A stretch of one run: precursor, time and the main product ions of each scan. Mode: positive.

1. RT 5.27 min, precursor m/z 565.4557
95.0884 15 | 147.1049 21 | 153.0845 13 | 160.0995 14 | 163.1447 21 | 165.1231 18 | 177.1652 13 | 195.0731 13 | 195.1403 43 | 241.1932 14 | 249.1895 13 | 277.2100 14 | 323.2714 28 | 331.2276 21 | 337.1226 16 | 341.2804 21 | 359.2943 100 | 360.3004 16 | 453.2769 14 | 527.4037 16 | 562.3750 30 | 563.3990 15

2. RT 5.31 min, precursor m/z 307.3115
86.0947 6 | 109.0702 8 | 117.0708 6 | 123.0910 11 | 140.1171 4 | 157.0172 4 | 166.1414 5 | 192.0714 5 | 213.0430 7 | 221.1108 6 | 229.0751 10 | 231.0030 7 | 235.1172 5 | 238.1282 5 | 248.0928 5 | 257.1517 4 | 265.2607 4 | 277.1187 6 | 284.1616 6 | 287.2361 6 | 305.2923 12 | 307.3076 100

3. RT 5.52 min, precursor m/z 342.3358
83.0818 8 | 94.0699 16 | 107.0837 12 | 121.1029 23 | 136.0677 9 | 150.0478 14 | 151.1572 13 | 171.1339 11 | 184.1139 11 | 191.1263 14 | 209.0473 11 | 211.0149 10 | 224.0880 12 | 235.1311 8 | 283.2659 13 | 289.1633 7 | 296.2899 7 | 313.1990 7 | 339.3112 13 | 340.2983 13 | 340.3249 11 | 342.3356 100

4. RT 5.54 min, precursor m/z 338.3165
268.3000 100 | 269.3006 16 | 336.3020 6 | 338.3162 88

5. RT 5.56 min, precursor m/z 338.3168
254.2800 1 | 268.3000 19 | 269.3032 3 | 277.0408 1 | 310.3167 1 | 336.3006 3 | 336.3386 1 | 338.3164 100

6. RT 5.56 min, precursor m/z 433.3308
97.0609 6 | 105.0700 6 | 115.0755 13 | 116.0584 6 | 121.0647 6 | 134.0234 37 | 161.1315 58 | 166.0512 6 | 184.0735 6 | 185.0366 6 | 191.1786 6 | 214.1684 6 | 237.1415 6 | 271.2069 8 | 289.2157 100 | 290.2237 23 | 379.2563 6 | 387.2684 6 | 431.2512 7 | 431.2779 8 | 431.3515 9 | 433.3315 50

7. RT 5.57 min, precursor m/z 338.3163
76.0366 2 | 84.0797 3 | 95.0845 2 | 96.0767 2 | 107.0851 2 | 123.1167 2 | 125.0524 2 | 132.1013 3 | 139.0731 7 | 163.1171 2 | 166.9998 3 | 227.9680 2 | 254.2837 3 | 266.2774 2 | 268.2994 94 | 269.1751 4 | 269.3029 23 | 270.3008 2 | 279.2253 2 | 308.1722 2 | 336.3021 14 | 338.3176 100

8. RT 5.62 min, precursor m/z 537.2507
375.1572 3 | 387.1585 2 | 388.1660 3 | 389.1737 9 | 390.1842 4 | 402.1859 2 | 403.1923 11 | 404.1987 13 | 405.2077 12 | 406.2134 2 | 417.2103 5 | 418.2120 7 | 419.2255 14 | 420.2281 4 | 433.2396 5 | 463.2134 8 | 464.2208 4 | 465.2205 3 | 477.2302 8 | 478.2369 24 | 479.2404 7 | 537.2510 100

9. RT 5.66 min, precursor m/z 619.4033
86.0965 2 | 321.2393 100 | 322.2427 17 | 561.3981 16 | 562.3965 5 | 617.4114 4 | 619.4038 93

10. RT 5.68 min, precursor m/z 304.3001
79.0514 2 | 80.0478 34 | 95.0848 3 | 119.0466 3 | 119.0841 3 | 133.0537 2 | 197.1153 4 | 245.2121 3 | 259.1348 2 | 286.1218 3 | 304.2999 100

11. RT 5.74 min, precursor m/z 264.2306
86.0995 9 | 95.0450 7 | 105.0710 10 | 112.0717 15 | 131.0837 9 | 165.0991 6 | 199.0733 8 | 209.1515 9 | 236.2325 8 | 255.0141 15 | 264.2328 100

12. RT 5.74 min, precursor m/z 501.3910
79.0527 6 | 84.0781 7 | 111.0771 6 | 128.0651 8 | 135.1143 8 | 155.0859 7 | 158.0318 6 | 158.1182 8 | 163.0758 6 | 166.0833 7 | 183.1079 6 | 262.1128 9 | 295.2024 6 | 322.3464 6 | 335.2949 6 | 415.2776 8 | 480.3678 6 | 484.3880 8 | 499.2764 9 | 499.3410 10 | 499.3734 18 | 501.3870 100

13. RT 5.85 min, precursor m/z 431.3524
83.0843 3 | 95.0833 2 | 97.0997 2 | 111.1151 2 | 123.0791 4 | 151.0746 76 | 152.0776 6 | 165.0901 3 | 177.0901 7 | 191.1064 8 | 193.1203 2 | 203.1068 6 | 205.1205 6 | 217.1223 7 | 221.1171 24 | 222.1202 3 | 231.1375 8 | 249.2577 2 | 293.2838 4 | 413.3412 13 | 414.3484 3 | 431.3521 100

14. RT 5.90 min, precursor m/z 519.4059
79.0529 15 | 81.0654 15 | 95.0854 14 | 109.1005 35 | 133.0999 20 | 135.0789 19 | 135.1154 21 | 139.1098 31 | 165.1245 14 | 187.1529 23 | 215.1701 18 | 221.1544 20 | 223.1708 18 | 233.1919 17 | 235.1708 15 | 251.2001 21 | 257.1861 15 | 405.2928 14 | 465.3770 15 | 499.3802 16 | 501.3981 38 | 519.4035 100

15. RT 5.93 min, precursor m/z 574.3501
88.0202 8 | 114.0371 8 | 128.0645 5 | 133.0596 7 | 139.0493 12 | 141.0640 7 | 144.0101 17 | 159.0196 5 | 169.0693 9 | 188.0974 4 | 190.1225 5 | 202.0552 6 | 214.0817 10 | 226.0823 15 | 244.0914 10 | 259.0584 5 | 276.0652 100 | 277.0756 5 | 558.3853 5 | 571.3444 5 | 571.3856 4 | 571.4345 6

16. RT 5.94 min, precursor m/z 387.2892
86.0945 12 | 121.0984 18 | 147.1276 12 | 150.0575 27 | 151.0753 100 | 152.0813 11 | 153.0745 14 | 160.0954 13 | 161.0950 23 | 163.1081 27 | 177.0829 11 | 179.1749 14 | 189.0506 12 | 190.0970 12 | 191.1067 79 | 192.1060 23 | 204.1130 12 | 205.1261 14 | 257.1636 12 | 368.3155 12 | 385.3454 25 | 387.2912 47

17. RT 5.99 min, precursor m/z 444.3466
81.0670 5 | 82.0771 4 | 85.1024 4 | 110.0699 4 | 119.0730 4 | 123.0935 5 | 145.0972 9 | 163.1491 8 | 165.0894 5 | 177.1452 4 | 185.1279 7 | 189.1320 5 | 191.1431 6 | 224.1163 4 | 243.1055 4 | 259.1746 5 | 333.3172 5 | 375.2968 4 | 391.1669 5 | 426.3360 8 | 429.2706 4 | 444.3487 100

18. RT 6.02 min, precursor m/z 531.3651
79.0530 5 | 85.1008 6 | 95.0869 9 | 121.0973 5 | 125.0973 5 | 135.1163 7 | 139.0312 6 | 141.0669 5 | 164.0840 7 | 197.0764 8 | 198.2518 6 | 223.0872 5 | 243.1721 6 | 243.2037 5 | 255.2285 5 | 297.2203 5 | 300.2458 6 | 417.3010 5 | 499.3650 6 | 529.3663 13 | 529.4446 5 | 531.3677 100

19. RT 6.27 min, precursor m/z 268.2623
83.0800 11 | 86.0971 22 | 97.1040 14 | 121.1031 13 | 139.0702 9 | 183.1238 7 | 203.0349 8 | 213.0896 9 | 238.0397 9 | 247.1436 7 | 250.1882 7 | 259.1022 12 | 268.2642 100

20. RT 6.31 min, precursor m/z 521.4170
81.0683 23 | 97.0989 26 | 109.1021 38 | 113.0948 20 | 121.1035 31 | 123.1181 54 | 133.0662 23 | 133.0825 19 | 133.1005 31 | 135.1142 19 | 139.1100 41 | 147.1172 33 | 159.1291 23 | 209.1520 22 | 223.1673 36 | 251.1994 33 | 279.2348 28 | 347.2928 100 | 485.4043 29 | 501.3939 37 | 519.4021 41 | 521.4152 72

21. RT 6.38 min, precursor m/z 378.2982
98.1018 6 | 112.9429 7 | 117.0796 6 | 130.9955 6 | 143.9964 6 | 154.0811 10 | 157.0206 6 | 172.0931 8 | 189.0040 8 | 207.1090 5 | 240.2765 5 | 277.1756 6 | 299.1255 5 | 308.3109 5 | 312.1554 7 | 315.2690 5 | 333.3256 5 | 334.1676 7 | 335.1761 16 | 361.2593 6 | 376.3343 7 | 378.2997 100

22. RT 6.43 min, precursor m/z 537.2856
81.0683 11 | 83.0479 9 | 91.0521 10 | 107.0836 11 | 109.0976 14 | 117.0679 13 | 142.0259 10 | 143.0848 14 | 243.2082 9 | 251.2016 11 | 279.2289 17 | 391.1912 13 | 420.2299 13 | 422.2451 9 | 433.2041 10 | 501.3964 14 | 509.2935 12 | 510.2902 10 | 519.3994 11 | 534.3949 22 | 535.3983 14 | 537.2877 100

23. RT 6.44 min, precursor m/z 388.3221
81.0642 4 | 93.0624 3 | 103.0519 19 | 104.0498 9 | 120.0803 100 | 121.0398 4 | 121.0629 39 | 122.0688 7 | 131.0524 4 | 138.0900 24 | 149.1327 3 | 155.0098 4 | 166.0863 86 | 177.1772 3 | 182.0789 5 | 199.0315 3 | 217.0299 5 | 225.2230 4 | 340.2885 3 | 344.2982 5 | 355.1879 3 | 388.3228 67

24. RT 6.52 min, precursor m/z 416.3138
81.0359 7 | 83.0469 6 | 86.0942 6 | 93.0757 8 | 105.0694 7 | 111.1146 6 | 120.0767 9 | 121.0924 6 | 123.0435 7 | 135.0375 10 | 161.0597 7 | 168.0866 6 | 236.1473 9 | 273.1822 6 | 273.2232 8 | 329.1653 6 | 340.1988 7 | 355.3471 7 | 372.3029 6 | 397.3843 7 | 414.2876 10 | 416.3124 100

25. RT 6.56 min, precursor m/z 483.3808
86.0956 2 | 91.0496 3 | 121.1014 3 | 133.0338 3 | 149.1007 4 | 159.1143 3 | 174.1088 2 | 184.0370 3 | 185.1304 3 | 215.1857 3 | 226.1603 3 | 251.1008 2 | 266.1484 3 | 273.1821 4 | 275.1725 3 | 292.2779 3 | 300.9148 5 | 307.1665 3 | 441.3031 3 | 481.3364 6 | 481.3704 15 | 483.3793 100

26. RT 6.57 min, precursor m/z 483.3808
105.0676 2 | 120.0763 3 | 129.1033 3 | 161.0426 3 | 171.1019 3 | 187.0294 2 | 209.1479 3 | 221.0902 3 | 225.0677 2 | 234.1643 2 | 235.1061 3 | 279.2332 3 | 295.2230 2 | 308.1027 3 | 331.2141 2 | 337.8034 4 | 397.3098 5 | 453.3680 4 | 457.8490 4 | 481.3677 15 | 481.8181 2 | 483.3821 100

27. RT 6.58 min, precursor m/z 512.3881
81.0697 4 | 105.0724 8 | 137.1342 5 | 141.0332 4 | 142.0249 100 | 148.0900 4 | 149.1285 4 | 152.0996 4 | 179.1380 4 | 181.1553 8 | 189.1681 5 | 221.0802 5 | 281.2277 4 | 374.2405 4 | 395.3542 5 | 406.7518 5 | 475.3808 5 | 476.3756 8 | 493.3866 4 | 499.4291 5 | 509.4145 6 | 510.4443 5

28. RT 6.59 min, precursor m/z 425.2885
86.0920 6 | 95.0775 5 | 109.0998 7 | 120.0783 8 | 124.1218 5 | 131.0879 7 | 143.0866 6 | 151.1509 7 | 159.1161 7 | 166.0879 18 | 203.1066 6 | 221.1291 5 | 246.0647 6 | 259.0372 5 | 263.1974 4 | 325.3053 5 | 340.1753 5 | 366.3416 6 | 413.9881 5 | 423.3408 6 | 423.3704 5 | 425.2869 100

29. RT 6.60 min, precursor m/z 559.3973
83.0834 3 | 95.0872 3 | 105.0679 3 | 109.0999 5 | 132.0951 3 | 135.1190 2 | 141.0642 2 | 144.0076 2 | 171.1123 2 | 195.1355 2 | 211.1450 3 | 279.2310 2 | 309.1917 2 | 337.2324 3 | 525.4023 2 | 525.4813 3 | 543.4830 3 | 556.4208 4 | 557.3856 7 | 557.4191 5 | 557.4493 5 | 559.3994 100

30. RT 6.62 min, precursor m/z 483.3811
119.0826 5 | 126.0913 5 | 146.0689 7 | 158.0485 5 | 162.0200 20 | 163.1513 5 | 183.0490 6 | 187.0446 7 | 197.0800 6 | 223.1281 6 | 263.1771 7 | 289.1732 8 | 321.2610 5 | 362.2611 5 | 409.3522 6 | 423.3453 8 | 463.2602 5 | 463.3826 9 | 477.2979 5 | 481.2369 6 | 481.3840 17 | 483.3823 100

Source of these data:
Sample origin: Homo sapiens
Instrument: maXis
Study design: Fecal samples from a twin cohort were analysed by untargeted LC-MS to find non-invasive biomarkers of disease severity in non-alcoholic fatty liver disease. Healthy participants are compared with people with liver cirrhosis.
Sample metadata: extract: methanol-water (1:1); method: reverse phase C18, ESI positive, maXis II; material: feces; clinical group: healthy
Data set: twin study
Tags: fecal, NAFLD, twins
Accession: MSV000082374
